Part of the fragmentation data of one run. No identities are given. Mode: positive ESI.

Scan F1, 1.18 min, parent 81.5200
56.965 | 194; 58.998 | 84; 60.958 | 55; 62.024 | 48; 71.030 | 999; 72.028 | 53

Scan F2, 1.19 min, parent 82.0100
56.965 | 56; 58.999 | 79; 62.024 | 60; 71.030 | 999; 80.035 | 234

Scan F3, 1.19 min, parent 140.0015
56.965 | 292; 82.014 | 876; 83.050 | 42; 84.960 | 167; 85.963 | 127; 86.956 | 54; 98.961 | 45; 98.976 | 54; 100.025 | 999; 116.972 | 43; 118.035 | 96

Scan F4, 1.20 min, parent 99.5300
56.965 | 999; 70.013 | 146; 79.018 | 465; 82.014 | 66; 88.023 | 213

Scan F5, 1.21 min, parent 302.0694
66.035 | 41; 84.960 | 652; 145.018 | 59; 158.927 | 57; 159.065 | 57; 186.923 | 231; 188.956 | 173; 198.940 | 89; 204.934 | 78; 206.927 | 49; 206.967 | 143; 214.917 | 999; 214.971 | 66; 215.095 | 90; 215.114 | 52; 216.900 | 70; 216.950 | 430; 218.910 | 224; 218.950 | 54; 232.927 | 710; 232.982 | 91; 233.106 | 169; 234.960 | 274; 235.066 | 47; 236.921 | 89; 236.956 | 46; 250.940 | 156; 251.116 | 72; 256.896 | 48; 256.930 | 353; 257.160 | 60; 274.913 | 45; 274.939 | 322

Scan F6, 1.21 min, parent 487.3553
186.922 | 92; 204.933 | 44; 214.917 | 999; 216.951 | 118; 232.928 | 797; 250.938 | 167; 344.873 | 114; 362.887 | 201

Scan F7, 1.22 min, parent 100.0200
56.965 | 999; 70.013 | 193; 79.018 | 493; 82.014 | 56; 88.023 | 217

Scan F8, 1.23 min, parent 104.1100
56.966 | 57; 58.066 | 19; 60.082 | 140; 60.958 | 26; 68.983 | 354; 84.016 | 25; 84.960 | 24; 86.993 | 416; 104.107 | 999

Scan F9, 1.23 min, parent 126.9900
56.966 | 65; 68.983 | 455; 82.014 | 924; 84.960 | 243; 85.963 | 54; 86.993 | 991; 100.025 | 999; 105.003 | 507; 110.009 | 720; 118.035 | 102

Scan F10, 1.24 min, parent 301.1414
84.960 | 585; 145.017 | 89; 148.810 | 49; 158.928 | 53; 163.027 | 76; 186.923 | 202; 188.955 | 67; 190.915 | 178; 198.890 | 68; 198.940 | 86; 204.932 | 89; 208.924 | 53; 214.917 | 999; 214.971 | 82; 216.899 | 49; 216.950 | 318; 218.910 | 451; 231.021 | 50; 231.087 | 45; 232.927 | 865; 232.982 | 103; 233.105 | 95; 234.961 | 214; 236.920 | 610; 237.907 | 58; 245.079 | 62; 250.939 | 252; 301.139 | 696

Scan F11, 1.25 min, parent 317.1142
84.960 | 475; 87.114 | 53; 112.051 | 49; 158.927 | 104; 186.922 | 282; 188.956 | 87; 198.940 | 101; 204.933 | 124; 214.917 | 999; 216.951 | 354; 218.984 | 74; 230.889 | 228; 232.927 | 877; 234.961 | 263; 247.121 | 60; 248.900 | 261; 250.939 | 116; 256.895 | 69; 276.954 | 74; 293.786 | 67; 299.114 | 63

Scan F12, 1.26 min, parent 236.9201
84.960 | 671; 102.970 | 41; 147.033 | 113; 173.048 | 201; 189.956 | 71; 190.953 | 77; 191.021 | 41; 191.059 | 656; 199.941 | 162; 200.937 | 292; 209.069 | 95; 217.951 | 550; 218.948 | 999; 219.053 | 352; 219.089 | 41

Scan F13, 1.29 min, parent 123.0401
56.966 | 83; 68.983 | 267; 70.013 | 92; 79.018 | 201; 82.014 | 45; 86.993 | 999; 87.994 | 87; 88.024 | 73; 100.025 | 60; 105.003 | 691; 106.004 | 55

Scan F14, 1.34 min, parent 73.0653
55.055 | 118; 56.050 | 58; 56.966 | 999; 73.065 | 239

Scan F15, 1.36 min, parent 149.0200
59.050 | 35; 71.952 | 30; 73.065 | 84; 84.960 | 700; 87.044 | 32; 102.970 | 35; 103.024 | 32; 121.028 | 136; 130.016 | 36; 130.966 | 38; 131.019 | 80; 132.004 | 34; 149.023 | 999

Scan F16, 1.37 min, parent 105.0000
56.965 | 77; 60.081 | 920; 61.085 | 62; 68.983 | 999; 86.993 | 966; 87.994 | 59; 95.049 | 48; 105.003 | 255

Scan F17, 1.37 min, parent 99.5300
56.966 | 999; 70.013 | 131; 79.018 | 459; 82.014 | 64; 88.024 | 236

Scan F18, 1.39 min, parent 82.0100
56.965 | 57; 58.998 | 77; 62.024 | 69; 71.030 | 999; 80.035 | 235

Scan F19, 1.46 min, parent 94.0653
56.965 | 46; 58.998 | 77; 62.024 | 60; 67.055 | 56; 71.030 | 999; 72.028 | 62; 80.035 | 199; 82.014 | 223; 94.065 | 773

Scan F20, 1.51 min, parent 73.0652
55.055 | 532; 56.050 | 139; 56.965 | 431; 73.065 | 999

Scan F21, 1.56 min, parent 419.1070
132.958 | 196; 158.974 | 73; 169.966 | 111; 173.961 | 144; 188.985 | 85; 191.022 | 145; 199.976 | 213; 200.981 | 46; 209.033 | 105; 221.033 | 614; 237.005 | 284; 237.028 | 113; 239.043 | 720; 255.015 | 999; 267.038 | 766; 322.035 | 44; 373.100 | 543

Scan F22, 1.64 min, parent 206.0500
63.083 | 184; 86.097 | 283; 113.931 | 199; 143.001 | 178; 146.972 | 471; 149.023 | 999; 156.927 | 238

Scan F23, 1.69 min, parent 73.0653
53.414 | 52; 53.568 | 47; 55.055 | 619; 56.050 | 74; 56.965 | 83; 65.810 | 51; 73.065 | 999

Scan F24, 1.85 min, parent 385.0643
106.098 | 45; 158.996 | 82; 184.975 | 54; 191.039 | 48; 203.053 | 72; 205.068 | 999; 209.032 | 61; 221.033 | 436; 221.951 | 52; 239.043 | 525; 295.034 | 313

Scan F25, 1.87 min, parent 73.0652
55.055 | 510; 60.093 | 105; 73.065 | 999

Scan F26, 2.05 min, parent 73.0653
55.055 | 263; 56.050 | 79; 59.120 | 47; 65.489 | 46; 66.148 | 54; 69.448 | 50; 73.065 | 999

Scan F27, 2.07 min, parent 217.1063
55.055 | 55; 57.071 | 55; 69.070 | 999; 73.065 | 49; 83.050 | 146; 84.960 | 57; 85.040 | 282; 89.060 | 159; 101.060 | 122; 111.044 | 483; 111.117 | 654; 129.055 | 53; 129.070 | 148; 155.032 | 47; 155.070 | 927; 170.914 | 46; 170.986 | 77; 173.080 | 890; 189.088 | 42; 199.021 | 353; 217.105 | 814

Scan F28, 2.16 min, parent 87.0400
56.966 | 999; 59.050 | 494; 70.066 | 835

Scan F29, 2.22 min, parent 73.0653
53.418 | 80; 55.055 | 578; 56.050 | 178; 61.539 | 75; 62.198 | 75; 70.366 | 69; 73.065 | 999

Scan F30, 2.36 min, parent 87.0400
56.966 | 999; 59.050 | 206; 60.082 | 42; 70.066 | 262

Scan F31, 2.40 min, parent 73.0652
55.055 | 569; 56.050 | 147; 73.065 | 999

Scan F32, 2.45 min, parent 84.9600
56.965 | 999; 57.034 | 81; 67.017 | 162; 67.055 | 310; 84.960 | 495

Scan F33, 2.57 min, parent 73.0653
55.055 | 634; 58.198 | 102; 73.065 | 999

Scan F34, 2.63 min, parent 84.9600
56.965 | 999; 67.017 | 85; 67.055 | 160; 84.960 | 180

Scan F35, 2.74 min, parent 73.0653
55.055 | 510; 56.050 | 128; 56.966 | 104; 57.034 | 100; 73.065 | 999

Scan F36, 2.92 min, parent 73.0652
55.055 | 753; 56.050 | 125; 56.965 | 93; 73.065 | 999

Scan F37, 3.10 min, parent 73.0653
55.055 | 629; 57.114 | 77; 57.279 | 84; 63.324 | 79; 73.065 | 999

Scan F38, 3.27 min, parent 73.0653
55.055 | 460; 56.050 | 116; 56.965 | 96; 61.142 | 54; 62.630 | 54; 67.084 | 51; 69.503 | 61; 71.137 | 66; 73.065 | 999

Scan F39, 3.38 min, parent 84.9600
56.965 | 999; 64.050 | 57; 67.017 | 278; 67.055 | 151; 84.960 | 359

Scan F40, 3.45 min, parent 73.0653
55.055 | 660; 55.149 | 91; 56.050 | 84; 62.687 | 88; 73.065 | 999

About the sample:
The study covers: Bacteria, Fungi
MS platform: Q Exactive Plus
Preparation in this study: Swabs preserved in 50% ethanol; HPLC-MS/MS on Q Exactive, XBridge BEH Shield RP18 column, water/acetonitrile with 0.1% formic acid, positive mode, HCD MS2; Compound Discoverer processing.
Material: building material coupon swab
Setting: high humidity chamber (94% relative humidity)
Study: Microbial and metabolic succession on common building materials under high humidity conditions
